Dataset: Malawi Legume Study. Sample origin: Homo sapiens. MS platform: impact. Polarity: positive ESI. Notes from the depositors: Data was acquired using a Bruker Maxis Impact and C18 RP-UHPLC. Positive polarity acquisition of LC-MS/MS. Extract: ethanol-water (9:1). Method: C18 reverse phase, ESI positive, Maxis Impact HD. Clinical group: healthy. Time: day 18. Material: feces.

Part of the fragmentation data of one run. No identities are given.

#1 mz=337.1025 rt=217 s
strong (>30%): 337.106
medium (5-30%): 125.084 190.107 236.053 262.123 324.139
weak (<5%): 81.069 87.096 110.057 115.998 126.091 129.051 148.050 176.150 178.064 225.033 229.035 249.029 263.101 286.950 301.074 310.240 321.072 324.199 324.279 331.222 334.063 335.130

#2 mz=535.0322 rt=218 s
strong (>30%): 302.989 535.034
medium (5-30%): 95.090 149.008 157.136 188.073 195.137 201.963 283.966 284.165 287.206 300.999 303.995 313.987 333.931 348.968 393.988 401.318 429.046 430.923 447.140 456.358 463.184 491.489 491.991 509.249 533.042 533.280

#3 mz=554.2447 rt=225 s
strong (>30%): 551.630 554.253
medium (5-30%): 86.091 89.061 136.918 173.052 229.114 239.140 245.784 251.089 319.121 337.092 353.109 369.047 426.776 444.217 461.655 470.665 471.783 498.157 501.227 506.736 515.601 518.237 536.205 536.248 550.625 551.583

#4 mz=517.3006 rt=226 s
strong (>30%): 462.267 463.269 480.276
medium (5-30%): 119.083 126.021 131.085 185.134 190.129 193.056 199.146 208.062 213.166 225.172 227.141 229.156 241.161 254.206 295.241 319.239 337.174 337.214 337.254 462.196 464.275 498.290
weak (<5%): 211.148 227.185 238.167

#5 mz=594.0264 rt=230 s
strong (>30%): 343.161 591.314 592.319
medium (5-30%): 160.998 168.105 184.074 189.039 195.074 225.138 253.132 261.170 272.215 282.091 344.167 346.208 349.210 381.207 388.204 421.022 467.234 469.326 483.941 498.857 499.358 507.024 512.124 527.082 591.249

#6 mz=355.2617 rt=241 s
strong (>30%): 355.263
medium (5-30%): 85.028 107.087 147.121 159.115 162.140 173.136 186.130 195.138 211.850 212.161 213.157 221.115 235.927 238.904 240.193 247.171 261.184 267.099 288.056 314.659 315.115 318.687 329.026 331.200 349.001 351.022 353.233

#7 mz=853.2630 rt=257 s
strong (>30%): 89.057 133.086 177.108 221.139
medium (5-30%): 102.066 124.080 134.088 146.095 155.101 161.120 166.037 166.083 213.112 287.760 309.192 414.152 485.305 497.095 500.661 524.790 529.922 602.149 614.909 626.491 655.779 675.705 704.710 737.945

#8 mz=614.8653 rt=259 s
strong (>30%): 89.059 124.080 133.085 155.099 177.111
medium (5-30%): 80.053 87.041 102.067 117.090 144.078 146.092 166.090 168.106 175.094 178.114 188.105 199.123 210.116 212.132 221.136 232.128 235.792 243.150 254.144 265.167 277.097 613.167 613.337

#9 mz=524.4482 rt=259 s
strong (>30%): 80.053 89.058 124.079 133.085 177.112
medium (5-30%): 87.045 90.062 102.066 117.087 144.076 146.094 155.094 166.092 168.106 175.093 188.102 199.121 219.114 221.139 233.070 235.792 239.145 240.116 243.149 251.079 309.171 383.213 521.871

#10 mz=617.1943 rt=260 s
strong (>30%): 80.053 89.058 124.080 133.085 146.093 155.098 177.111 221.137
medium (5-30%): 87.042 102.067 117.091 131.067 137.064 144.073 166.090 168.108 199.126 210.118 243.151 245.934 246.921 265.164 267.937 269.937 287.946 475.992 540.005 558.009

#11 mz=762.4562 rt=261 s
strong (>30%): 89.058 117.090 133.085 177.107 188.101 297.118 759.280
medium (5-30%): 87.042 102.068 124.079 137.061 144.076 146.095 161.115 168.104 175.094 178.114 190.119 199.127 221.136 243.128 243.149 287.142 287.182 309.169 548.201 583.253 760.288

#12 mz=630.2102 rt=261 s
strong (>30%): 80.052 89.058 124.079 133.084 146.094 177.111
medium (5-30%): 87.043 90.058 102.067 113.059 117.087 131.071 134.089 144.078 155.099 166.089 168.105 175.095 188.105 190.120 199.123 210.110 221.135 232.126 235.787 243.151 254.142 265.164

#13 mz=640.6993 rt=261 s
strong (>30%): 89.058 102.066 124.080 133.085 146.092 177.111 199.122 221.137
medium (5-30%): 80.052 87.042 111.069 113.058 117.089 131.070 144.076 155.097 166.089 168.106 175.097 188.102 190.121 210.114 219.121 232.128 243.152 265.161 298.166
weak (<5%): 134.086

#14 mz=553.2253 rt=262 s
strong (>30%): 80.053 89.058 102.067 124.079 133.084 146.092 155.097 177.111 221.136 413.234 529.206 530.213
medium (5-30%): 87.043 111.071 117.088 144.078 168.108 188.101 199.126 283.175 395.220 431.243 432.243 493.192 511.194 512.211 531.208 550.624

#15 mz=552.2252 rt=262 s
strong (>30%): 89.058 102.065 133.084 395.221 413.230 431.243 493.187 511.196 529.207 530.211
medium (5-30%): 80.053 87.041 124.078 146.093 155.099 166.088 177.108 188.098 199.131 201.163 221.132 414.244 432.250 494.189 512.200 531.204 547.224 550.620

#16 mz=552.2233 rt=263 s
strong (>30%): 395.220 413.234 431.240 511.199 529.207
medium (5-30%): 80.051 87.043 89.057 102.063 124.078 131.062 133.085 146.094 155.095 177.106 225.115 232.127 254.138 361.061 414.238 432.244 493.194 494.188 512.195 530.209 531.219 550.624 552.229

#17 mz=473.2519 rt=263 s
strong (>30%): 357.272
medium (5-30%): 101.057 102.069 119.084 147.118 149.131 161.131 175.145 182.127 193.119 215.176 247.165 261.175 310.218 331.223 341.238 358.278 359.296 375.289 470.344
weak (<5%): 126.017 133.078 190.996 207.114 225.070 267.079 429.081 461.810

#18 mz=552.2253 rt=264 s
strong (>30%): 413.233 529.205
medium (5-30%): 80.053 89.058 124.079 133.085 144.075 146.093 177.111 199.124 221.136 395.224 414.236 431.240 493.190 511.201 512.202 530.217 550.616 552.220
weak (<5%): 155.101 188.101 449.251 494.170

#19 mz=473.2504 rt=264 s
strong (>30%): 357.276 358.279
medium (5-30%): 89.056 103.049 145.087 147.117 149.125 156.113 173.130 181.122 195.132 201.164 275.197 355.125 359.284 366.101 375.297 378.088 392.027 407.153 412.691
weak (<5%): 121.059 144.048 257.225 331.674 393.980 411.045 421.208

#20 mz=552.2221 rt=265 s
strong (>30%): 413.232 529.208
medium (5-30%): 89.058 133.084 146.092 188.097 395.220 414.236 431.237 493.185 511.200 512.202 530.215 531.200 547.220 550.617
weak (<5%): 102.067 149.132 313.146 396.221 432.254 494.185

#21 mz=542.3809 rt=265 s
strong (>30%): 444.414 542.379
medium (5-30%): 124.076 131.065 133.086 177.159 445.418 462.422
weak (<5%): 89.058 182.101 189.164 446.425 478.018

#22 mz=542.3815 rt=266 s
strong (>30%): 444.416 542.382
medium (5-30%): 445.420 462.426
weak (<5%): 89.055 124.078 133.088 146.090 175.142 217.197 446.415

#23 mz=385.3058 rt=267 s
strong (>30%): 385.305
medium (5-30%): 85.029 93.074 98.090 111.077 115.078 126.061 129.087 132.090 133.101 135.121 171.119 175.148 180.039 188.152 206.084 218.076 227.172 255.203 259.210 273.220 281.219 289.208 323.275 334.014 341.184 349.278 367.297

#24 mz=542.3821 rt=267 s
strong (>30%): 444.415 542.380
medium (5-30%): 121.099 133.083 149.131 163.143 177.114 186.001 188.110 196.081 245.162 264.906 292.895 339.071 339.124 348.156 349.011 391.977 445.419 462.423 472.989 494.766 526.257 535.109 540.361
weak (<5%): 199.126 207.091 540.292

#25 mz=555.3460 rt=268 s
strong (>30%): 355.260 373.270
medium (5-30%): 133.084 133.101 199.142 245.153 247.163 254.204 356.266 357.272 374.274 391.281 395.215 413.233 493.192 511.196 529.207 530.210 531.209
weak (<5%): 147.112

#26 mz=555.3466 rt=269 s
strong (>30%): 355.259 373.268
medium (5-30%): 199.145 356.259 357.272 374.272 375.290 391.272 392.286 395.219 413.222 431.236 511.209 529.209 530.204 531.207
weak (<5%): 89.057 142.936 213.160 239.175 273.181 313.209

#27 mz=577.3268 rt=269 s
strong (>30%): 577.329
medium (5-30%): 102.064 133.083 136.918 156.073 182.063 184.832 187.055 214.186 215.028 247.017 253.152 278.090 301.125 431.276 432.277 443.042 475.212 527.752 540.664
weak (<5%): 146.094 159.074 408.158 419.134 455.450 497.171 529.319 551.195

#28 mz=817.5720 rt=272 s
strong (>30%): 355.259 373.270
medium (5-30%): 356.263 374.272 799.562 817.572
weak (<5%): 213.161 337.249

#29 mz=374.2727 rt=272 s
strong (>30%): 355.259
medium (5-30%): 145.099 159.115 199.146 213.161 227.178 239.177 245.150 254.200 337.249 356.263 374.273
weak (<5%): 273.181

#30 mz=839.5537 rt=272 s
strong (>30%): 431.272
medium (5-30%): 355.259 432.275 449.280 839.554
weak (<5%): 356.262 433.277 632.404 632.908

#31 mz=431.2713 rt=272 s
strong (>30%): 431.271
medium (5-30%): 355.258 356.261 411.216
weak (<5%): 133.100 143.083 147.113 171.113 173.130 185.125 199.144 213.161 239.178 240.180 245.155 255.208 337.252 357.269 358.268 373.273 377.242 377.743 393.210 394.208 410.757 412.218 428.769 429.224

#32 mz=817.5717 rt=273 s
strong (>30%): 355.259 373.269 817.571
medium (5-30%): 356.262 374.273 391.280 799.560
weak (<5%): 245.151 800.565

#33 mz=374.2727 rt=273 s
strong (>30%): 355.259
medium (5-30%): 159.115 199.145 213.161 239.176 245.150 254.200 337.249 356.262 374.273
weak (<5%): 145.099 227.176

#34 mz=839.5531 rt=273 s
strong (>30%): 431.271
medium (5-30%): 355.258 356.262 432.274 449.283 632.406 839.554
weak (<5%): 373.269

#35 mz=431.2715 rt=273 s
strong (>30%): 431.272
medium (5-30%): 355.259 356.262
weak (<5%): 117.071 145.105 173.132 175.143 185.129 199.146 203.055 203.109 211.143 213.161 240.181 282.127 311.123 355.209 357.264 374.265 377.240 394.212 401.754 410.753 411.217 412.218 419.755 428.761 429.225

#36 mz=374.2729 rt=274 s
strong (>30%): 355.259 356.262
medium (5-30%): 159.115 213.162 239.177 245.150 254.201 273.183 374.273
weak (<5%): 145.099 185.130 227.177 337.248 357.266

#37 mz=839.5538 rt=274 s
strong (>30%): 431.272
medium (5-30%): 355.261 432.276 449.278 839.556

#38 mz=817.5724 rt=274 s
strong (>30%): 355.259 373.270
medium (5-30%): 213.162 245.151 337.251 356.263 374.274 391.284 781.547 799.561 800.565 817.575

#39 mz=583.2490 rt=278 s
strong (>30%): 297.121 583.251
medium (5-30%): 269.129 285.124 299.138
weak (<5%): 89.057 129.872 133.084 166.078 177.110 209.105 210.112 265.958 271.152 285.165 291.364 298.119 328.188 328.294 332.880 420.787 422.172 422.289 444.179 511.289 518.910 543.020 581.316

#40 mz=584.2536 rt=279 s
strong (>30%): 297.118 584.253
medium (5-30%): 144.968 193.080 210.116 211.087 227.026 227.121 237.099 239.120 269.125 289.925 296.130 299.139 301.153 321.128 371.160 381.174 414.176 421.164 444.156 450.208 472.064 488.403 504.984 531.667 540.308 579.314

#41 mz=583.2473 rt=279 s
strong (>30%): 297.119 583.251
medium (5-30%): 116.102 255.101 263.988 269.127 275.925 298.128 299.130 308.973 320.064 370.145 373.134 393.968 425.988 442.895 470.176 499.272
weak (<5%): 89.056 117.068 139.006 147.115 311.006 412.084 446.150 536.803 543.193 576.833

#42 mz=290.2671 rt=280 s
strong (>30%): 290.266
medium (5-30%): 85.102 129.071 131.089 149.029 198.979 206.887 211.107 213.050 226.127 229.114 242.164 242.223 242.243 243.243 246.101 253.212 255.984 267.149 269.135 276.069

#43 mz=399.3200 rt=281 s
strong (>30%): 381.308 399.323
medium (5-30%): 93.075 99.988 120.074 158.102 159.116 178.014 179.002 189.164 203.021 213.168 227.131 257.030 257.206 289.227 299.241 337.101 339.217 344.988 347.420 363.308 365.178 382.316 383.308 385.438 388.132 397.210

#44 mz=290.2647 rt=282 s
strong (>30%): 290.265
medium (5-30%): 80.048 102.092 155.014 206.919 210.201 229.028 242.244 244.252 262.931 272.082 287.035 288.093 288.303

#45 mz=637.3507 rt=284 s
strong (>30%): 259.140 440.215
medium (5-30%): 86.092 89.059 118.063 146.058 146.091 163.034 168.138 170.151 198.148 233.824 270.111 275.130 282.107 295.164 297.121 299.145 301.145 343.200 440.084 441.215 442.231 478.583 534.001 634.237 635.238 635.366

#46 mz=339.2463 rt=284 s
strong (>30%): 337.100 339.246
medium (5-30%): 124.107 134.014 165.133 205.065 216.176 219.074 229.043 251.004 253.890 257.018 291.905 306.141 313.199 315.908 337.024
weak (<5%): 132.929 245.103 262.005 287.117 294.945 332.143

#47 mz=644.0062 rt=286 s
strong (>30%): 644.007
medium (5-30%): 89.060 115.074 128.068 142.945 144.081 146.078 159.016 166.087 177.113 264.954 265.120 270.800 302.180 313.976 345.085 360.912 401.274 476.471 536.514 591.034 598.213 607.017 613.000 623.654 638.310 641.494 641.878

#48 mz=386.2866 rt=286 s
strong (>30%): 386.284
medium (5-30%): 95.084 109.100 165.161 183.175
weak (<5%): 81.067 99.013 123.076 135.116 161.125 203.993 235.080 262.023 280.911 291.122 297.001 299.103 299.137 327.207 327.234 339.161 342.102 343.112 343.282 353.134 359.223 383.465 384.299

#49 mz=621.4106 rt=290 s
strong (>30%): 477.985 539.999 621.411
medium (5-30%): 204.972 206.969 210.918 212.917 243.941 245.933 246.916 247.930 248.914 254.922 265.942 267.935 269.936 285.947 287.945 289.941 331.951 351.956 391.971 393.962 413.974 455.981 475.991 540.998 558.010

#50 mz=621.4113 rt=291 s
strong (>30%): 621.413
medium (5-30%): 204.971 243.939 245.934 247.931 269.935 287.947 289.940 290.924 309.950 329.955 331.950 351.960 393.967 413.976 455.983 475.986 477.988 540.003 558.011
weak (<5%): 185.947 246.921 265.948 267.941 285.945 291.936 353.949 415.970

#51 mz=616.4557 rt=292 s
strong (>30%): 165.090 175.131 206.966 245.934 248.911 265.941 329.957 331.947 393.969 455.980 477.986 540.003 558.011
medium (5-30%): 117.088 154.928 182.970 228.915 229.922 231.173 248.975 263.947 269.934 285.941 287.945 290.924 291.941 539.966 616.453
